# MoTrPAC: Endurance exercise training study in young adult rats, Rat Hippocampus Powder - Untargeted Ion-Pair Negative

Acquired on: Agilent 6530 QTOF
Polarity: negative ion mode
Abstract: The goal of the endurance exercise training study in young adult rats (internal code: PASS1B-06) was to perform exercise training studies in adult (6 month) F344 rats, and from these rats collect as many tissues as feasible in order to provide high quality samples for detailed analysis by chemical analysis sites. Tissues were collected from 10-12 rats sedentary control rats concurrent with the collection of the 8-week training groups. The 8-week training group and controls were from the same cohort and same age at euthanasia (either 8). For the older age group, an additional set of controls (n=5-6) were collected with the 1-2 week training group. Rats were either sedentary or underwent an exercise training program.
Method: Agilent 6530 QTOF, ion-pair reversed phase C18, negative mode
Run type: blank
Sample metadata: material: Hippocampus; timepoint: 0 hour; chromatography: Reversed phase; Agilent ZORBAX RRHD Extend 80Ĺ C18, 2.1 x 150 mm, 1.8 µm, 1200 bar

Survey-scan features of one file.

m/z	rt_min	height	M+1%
118.925	5.37	2.9e3	-
102.975	5.84	2.8e3	-
158.939	5.87	1.2e4	-
310.203	5.87	6.5e3	19
234.976	5.87	4.8e3	17
59.014	5.97	7.1e3	-
955.971	5.97	2.2e3	-
346.296	5.99	8.9e3	31
132.923	5.99	4.6e3	-
99.926	5.99	3.8e3	-
100.933	5.99	3.3e3	-
115.920	5.99	2.6e3	-
332.280	5.99	2.5e3	-
116.929	6.01	2.9e4	-
130.944	6.01	1.4e4	-
476.141	6.01	6.9e3	43
462.126	6.01	6.1e3	26
368.153	6.01	5.5e3	-
117.929	6.01	3.5e3	-
490.157	6.01	2.8e3	-
980.016	6.11	1.8e5	21
955.972	6.11	5.5e4	-
1037.932	6.11	3.2e4	27
1051.947	6.11	2.0e4	37
957.969	6.11	1.9e4	-
1062.017	6.11	4.9e3	-
966.002	6.11	3.2e3	-
134.895	6.14	4.0e3	-
516.956	6.21	3.3e3	-
522.972	6.24	2.6e3	-
498.983	6.26	5.1e3	17
480.984	6.26	3.9e3	-
598.958	6.26	3.6e3	-
546.989	6.26	2.4e3	-
505.000	6.27	8.0e3	19
340.995	6.27	2.9e3	-
622.976	6.27	2.7e3	-
141.017	6.27	2.6e3	-
398.982	6.27	2.4e3	-
422.998	6.29	8.8e3	16
381.009	6.29	4.5e3	-
463.013	6.29	3.7e3	-
540.971	6.29	3.1e3	-
299.006	6.29	2.3e3	-
469.028	6.29	2.2e3	-
374.992	6.29	2.2e3	-
628.991	6.29	2.2e3	-
580.986	6.31	4.8e3	-
217.003	6.31	4.5e3	-
587.003	6.31	4.4e3	-
440.970	6.31	2.8e3	-
387.027	6.31	2.7e3	-
416.980	6.31	2.6e3	-
518.951	6.31	2.4e3	-
453.986	6.36	2.6e3	-
532.004	6.36	2.4e3	-
522.059	6.37	3.5e3	-
356.019	6.37	3.0e3	-
493.025	6.37	2.9e3	-
447.051	6.37	2.9e3	-
571.043	6.37	2.8e3	-
460.005	6.37	2.2e3	-
207.059	6.39	6.8e3	-
513.092	6.39	5.8e3	-
431.089	6.39	5.4e3	-
92.035	6.39	5.3e3	-
546.111	6.39	4.4e3	-
414.030	6.39	3.3e3	-
471.042	6.39	3.3e3	-
437.105	6.39	3.2e3	-
398.069	6.39	3.1e3	-
480.071	6.39	3.1e3	-
404.085	6.39	2.7e3	-
604.062	6.39	2.7e3	-
486.088	6.39	2.7e3	-
365.047	6.39	2.4e3	-
378.001	6.39	2.4e3	-
552.130	6.39	2.2e3	-
453.068	6.39	2.2e3	-
489.039	6.41	3.7e3	-
456.018	6.42	4.1e3	-
565.024	6.42	2.3e3	-
538.019	6.44	3.7e3	-
476.141	6.46	2.2e3	48
132.924	6.49	3.1e3	-
217.003	6.52	4.4e3	-
580.986	6.56	4.4e3	-
600.953	6.56	2.2e3	-
445.069	6.66	5.1e3	-
363.066	6.66	3.3e3	-
205.077	6.67	2.7e3	-
527.073	6.67	2.7e3	-
100.934	6.67	2.6e3	-
569.061	6.67	2.4e3	-
451.085	6.67	2.3e3	-
651.063	6.67	2.2e3	-
299.006	6.72	2.4e3	-
587.003	6.77	6.6e3	-
141.017	6.77	3.0e3	-
604.975	6.77	3.0e3	-
398.982	6.77	2.9e3	-
346.296	6.77	2.7e3	-
664.963	6.77	2.5e3	-
422.998	6.79	9.7e3	-
381.009	6.79	5.2e3	-
480.985	6.79	4.9e3	-
522.972	6.79	4.2e3	-
387.026	6.79	3.8e3	-
511.017	6.79	3.5e3	-
340.994	6.79	3.1e3	-
482.982	6.79	2.9e3	-
662.989	6.79	2.7e3	-
498.983	6.80	5.6e3	-
516.955	6.80	3.9e3	26
618.918	6.80	2.4e3	-
474.967	6.80	2.3e3	-
562.983	6.80	2.2e3	-
598.958	6.82	3.9e3	-
622.973	6.82	3.5e3	-
440.969	6.84	2.6e3	-
505.000	6.85	9.7e3	-
546.989	7.00	3.1e3	-
680.961	7.04	2.4e3	-
469.029	7.15	3.4e3	-
234.976	7.15	3.1e3	-
658.936	7.19	2.2e3	-
628.992	7.25	3.7e3	25
556.970	7.27	2.4e3	-
562.986	7.29	3.0e3	17
556.972	7.42	2.1e3	-
710.994	7.47	2.6e3	-
669.006	7.57	2.8e3	-
454.174	7.62	3.4e3	-
372.171	7.64	2.3e3	-
593.020	7.64	2.3e3	-
463.012	7.65	5.6e3	-
536.177	7.65	2.3e3	-
296.185	7.67	2.6e3	-
214.181	7.72	2.6e3	-
460.191	7.72	2.3e3	-
130.944	7.75	1.0e4	-
545.013	7.75	2.6e3	-
146.966	7.80	9.0e3	-
507.975	7.84	2.2e3	-
130.944	8.55	3.6e3	-
116.929	8.57	2.4e3	-
61.989	9.77	1.2e4	-
137.039	9.78	4.4e3	-
59.015	9.78	3.7e3	-
369.278	9.80	2.3e3	-
982.991	9.83	1.8e5	20
980.016	9.83	1.1e5	22
1051.946	9.83	4.7e3	41
996.009	9.83	2.5e3	-
408.130	10.55	2.5e4	21
146.966	10.55	1.3e4	-
685.044	10.55	4.6e3	31
512.116	10.55	4.5e3	-
527.045	10.55	2.2e3	45
691.276	10.56	4.0e4	39
713.258	10.56	2.1e4	53
345.134	10.56	2.0e4	28
1081.380	10.56	1.5e4	65
430.112	10.56	1.4e4	20
795.261	10.56	1.3e4	56
427.137	10.56	1.2e4	27
798.236	10.56	1.2e4	43
445.059	10.56	8.1e3	43
509.140	10.56	8.0e3	30
515.090	10.56	8.0e3	19
883.213	10.56	6.6e3	45
1166.361	10.56	5.4e3	58
968.190	10.56	5.3e3	38
877.263	10.56	5.2e3	48
855.001	10.56	2.9e3	-
1163.385	10.56	2.1e3	100
600.067	10.58	6.1e3	23
770.023	10.58	3.9e3	23
591.143	10.58	3.5e3	-
1053.169	10.58	3.5e3	59
880.240	10.58	3.0e3	35
1138.147	10.58	2.9e3	43
594.117	10.58	2.2e3	34
656.832	10.63	2.9e3	-
571.854	10.63	2.8e3	-
741.808	10.65	3.1e3	-
826.786	10.66	2.8e3	-
911.764	10.68	2.6e3	-
996.742	10.70	2.6e3	-
194.988	11.20	3.0e3	-
178.977	11.21	4.0e3	-
443.183	11.21	2.8e3	-
84.991	11.21	2.4e3	-
100.934	11.25	2.4e3	-
112.986	11.28	3.6e3	-
226.995	11.28	3.0e3	-
326.193	11.30	3.1e4	14
124.984	11.30	2.2e4	-
130.944	11.30	1.2e4	-
132.924	11.30	4.7e3	-
